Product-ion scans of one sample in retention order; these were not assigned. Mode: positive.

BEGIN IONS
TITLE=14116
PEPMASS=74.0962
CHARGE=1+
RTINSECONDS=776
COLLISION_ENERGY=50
74.096 100
46.065 10
END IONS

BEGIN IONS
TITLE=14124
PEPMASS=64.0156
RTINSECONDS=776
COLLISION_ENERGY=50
45.569 100
49.741 91
44.607 89
40.078 89
60.463 88
44.738 88
44.530 85
42.501 85
54.910 84
56.842 84
48.678 83
41.559 83
51.354 81
48.214 79
48.313 79
42.221 79
50.147 78
51.066 71
END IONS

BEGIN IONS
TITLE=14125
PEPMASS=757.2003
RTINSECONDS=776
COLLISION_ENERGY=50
110.071 100
86.096 62
84.081 61
120.081 46
653.530 44
129.102 40
END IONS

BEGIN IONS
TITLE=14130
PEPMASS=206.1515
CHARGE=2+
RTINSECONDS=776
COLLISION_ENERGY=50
206.152 100
84.081 38
131.806 34
171.033 32
58.065 32
231.268 26
55.854 26
186.270 26
72.074 26
END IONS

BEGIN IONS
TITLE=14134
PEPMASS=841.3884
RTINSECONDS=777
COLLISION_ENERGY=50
426.071 100
END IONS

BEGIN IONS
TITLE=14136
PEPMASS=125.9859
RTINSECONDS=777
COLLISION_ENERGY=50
108.044 100
57.873 86
110.273 74
51.044 70
END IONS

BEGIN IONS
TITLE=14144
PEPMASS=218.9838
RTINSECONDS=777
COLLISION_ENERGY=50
84.081 100
136.932 44
86.953 38
50.036 37
END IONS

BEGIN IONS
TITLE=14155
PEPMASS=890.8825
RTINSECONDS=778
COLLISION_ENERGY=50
767.437 100
866.459 86
748.430 85
END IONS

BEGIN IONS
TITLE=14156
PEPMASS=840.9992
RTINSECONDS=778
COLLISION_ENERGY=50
749.436 100
END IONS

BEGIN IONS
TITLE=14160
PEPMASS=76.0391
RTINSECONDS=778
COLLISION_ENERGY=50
76.039 100
46.799 40
43.493 34
END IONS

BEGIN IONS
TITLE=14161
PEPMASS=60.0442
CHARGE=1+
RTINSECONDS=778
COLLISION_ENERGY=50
60.044 100
43.018 37
42.034 2
END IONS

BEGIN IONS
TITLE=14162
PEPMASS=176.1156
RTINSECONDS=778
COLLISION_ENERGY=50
71.068 100
70.065 65
60.056 48
117.074 38
61.059 11
116.071 10
END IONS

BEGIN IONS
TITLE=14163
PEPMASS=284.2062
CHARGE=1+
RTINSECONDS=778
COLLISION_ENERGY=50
194.590 100
50.660 96
56.717 93
50.515 90
87.356 90
150.808 80
52.875 79
218.182 78
END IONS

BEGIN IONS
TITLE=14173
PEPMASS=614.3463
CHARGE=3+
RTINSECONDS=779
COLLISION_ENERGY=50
1691.989 100
695.660 75
288.472 74
346.096 73
266.358 71
211.383 69
200.276 62
END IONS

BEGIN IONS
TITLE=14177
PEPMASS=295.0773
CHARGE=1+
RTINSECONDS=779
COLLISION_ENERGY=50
228.413 100
57.424 81
147.587 70
END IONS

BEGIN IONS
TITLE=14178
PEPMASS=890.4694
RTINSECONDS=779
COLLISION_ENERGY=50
767.448 100
744.658 78
581.673 72
END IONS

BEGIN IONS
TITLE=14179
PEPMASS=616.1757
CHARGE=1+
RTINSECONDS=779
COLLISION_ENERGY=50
616.174 100
557.162 87
498.150 63
497.143 57
END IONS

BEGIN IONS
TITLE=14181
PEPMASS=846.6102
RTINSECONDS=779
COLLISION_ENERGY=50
3062.736 100
3179.587 95
1190.100 73
END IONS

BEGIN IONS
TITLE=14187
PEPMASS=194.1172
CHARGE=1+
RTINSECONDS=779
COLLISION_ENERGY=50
135.044 100
194.118 61
58.065 27
107.049 24
END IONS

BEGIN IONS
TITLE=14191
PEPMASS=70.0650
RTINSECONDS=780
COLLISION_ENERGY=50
70.065 100
51.270 5
END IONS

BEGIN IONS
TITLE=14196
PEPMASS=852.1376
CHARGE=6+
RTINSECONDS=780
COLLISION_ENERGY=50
451.473 100
542.776 99
END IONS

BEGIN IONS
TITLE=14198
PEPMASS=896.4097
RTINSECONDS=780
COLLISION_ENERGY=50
110.071 100
129.103 26
120.081 25
210.028 9
END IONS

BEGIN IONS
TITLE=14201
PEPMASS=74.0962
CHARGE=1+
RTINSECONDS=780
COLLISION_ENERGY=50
74.096 100
46.065 11
END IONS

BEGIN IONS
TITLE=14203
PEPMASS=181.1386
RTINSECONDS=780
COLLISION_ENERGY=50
74.078 100
61.059 40
181.139 30
121.087 17
135.114 10
164.113 8
END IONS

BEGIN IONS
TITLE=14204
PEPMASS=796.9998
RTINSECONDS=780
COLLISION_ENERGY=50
654.361 100
END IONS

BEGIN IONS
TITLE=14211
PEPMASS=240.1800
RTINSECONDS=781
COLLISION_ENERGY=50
66.387 100
51.686 96
60.782 90
148.113 89
183.438 87
END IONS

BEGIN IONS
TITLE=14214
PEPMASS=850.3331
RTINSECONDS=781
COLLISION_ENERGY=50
570.018 100
532.122 88
234.945 87
683.212 85
657.770 85
581.914 80
340.782 80
END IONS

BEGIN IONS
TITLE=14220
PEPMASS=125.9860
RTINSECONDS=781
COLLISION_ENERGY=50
95.351 100
120.355 82
83.600 82
66.151 76
114.729 75
END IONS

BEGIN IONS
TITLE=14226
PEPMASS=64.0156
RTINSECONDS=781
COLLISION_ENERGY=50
44.914 100
END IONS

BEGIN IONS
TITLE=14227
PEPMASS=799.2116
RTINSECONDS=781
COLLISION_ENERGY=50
110.071 100
84.081 41
86.096 36
201.141 31
564.053 27
END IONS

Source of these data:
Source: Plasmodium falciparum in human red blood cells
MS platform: Thermo Orbitrap Exploris 240
Strain: PfD7-GFP
Material: red blood cells
Time: 12 h
Health: infected
Treatment: vehicle (DMSO)
Sample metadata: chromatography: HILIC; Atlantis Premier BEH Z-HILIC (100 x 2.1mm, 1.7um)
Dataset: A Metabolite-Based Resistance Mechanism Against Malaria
